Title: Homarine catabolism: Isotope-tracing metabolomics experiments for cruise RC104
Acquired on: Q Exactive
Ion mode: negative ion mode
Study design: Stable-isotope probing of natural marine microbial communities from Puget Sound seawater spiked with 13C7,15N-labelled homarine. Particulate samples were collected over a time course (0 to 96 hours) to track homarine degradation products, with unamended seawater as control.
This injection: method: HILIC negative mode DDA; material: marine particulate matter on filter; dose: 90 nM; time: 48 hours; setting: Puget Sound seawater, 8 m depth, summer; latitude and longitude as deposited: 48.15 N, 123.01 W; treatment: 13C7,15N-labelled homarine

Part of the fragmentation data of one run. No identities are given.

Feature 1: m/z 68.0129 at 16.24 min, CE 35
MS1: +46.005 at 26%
50.0024 36
65.9973 3
68.0129 100

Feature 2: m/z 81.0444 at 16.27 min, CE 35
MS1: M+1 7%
64.0181 5
65.0133 20
81.0445 100

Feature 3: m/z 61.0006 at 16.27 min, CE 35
60.9918 100

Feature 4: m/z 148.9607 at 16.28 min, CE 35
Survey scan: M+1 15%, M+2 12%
59.0128 1
59.0184 1
65.0133 1
74.9926 54
75.9934 2
106.0399 6
107.0237 2
109.0398 1
122.0350 1
148.9609 100

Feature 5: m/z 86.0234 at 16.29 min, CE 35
51.5206 7
56.1816 6
64.1003 8
66.5211 8
66.8770 8
69.3873 8
72.3873 7
72.4065 7
73.3360 8
75.6865 12
79.1689 6
86.0235 100

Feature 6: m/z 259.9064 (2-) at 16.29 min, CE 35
56.5869 23
61.2428 26
66.4100 24
66.4451 27
74.9925 45
148.7840 23
164.0879 27
193.9722 36
234.4360 23
246.8921 77
246.9174 43
247.3921 26
259.9057 42
277.8842 100

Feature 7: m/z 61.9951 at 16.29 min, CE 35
61.9871 100
61.9951 27

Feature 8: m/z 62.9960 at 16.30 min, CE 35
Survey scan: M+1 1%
60.9918 1
62.9961 100

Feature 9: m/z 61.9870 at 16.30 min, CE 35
60.9919 1
61.9871 100
61.9951 28

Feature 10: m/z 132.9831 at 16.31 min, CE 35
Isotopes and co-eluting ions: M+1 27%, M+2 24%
65.0133 4
67.0289 1
68.0322 1
71.0125 1
74.9925 9
82.0398 1
91.0289 4
92.0240 1
92.0322 2
93.0001 7
105.0445 1
106.0398 4
115.0026 1
132.9832 100

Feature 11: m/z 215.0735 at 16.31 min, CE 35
65.9570 11
66.9648 22
92.0493 3
93.0526 3
138.0384 3
142.9963 4
143.9998 4
144.0081 4
147.0998 8
148.9609 10
149.1154 13
159.0108 3
174.9404 3
215.0736 100

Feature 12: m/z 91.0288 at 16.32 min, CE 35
50.0024 25
59.9661 3
64.0180 6
65.0132 3
74.9895 36
91.0289 100
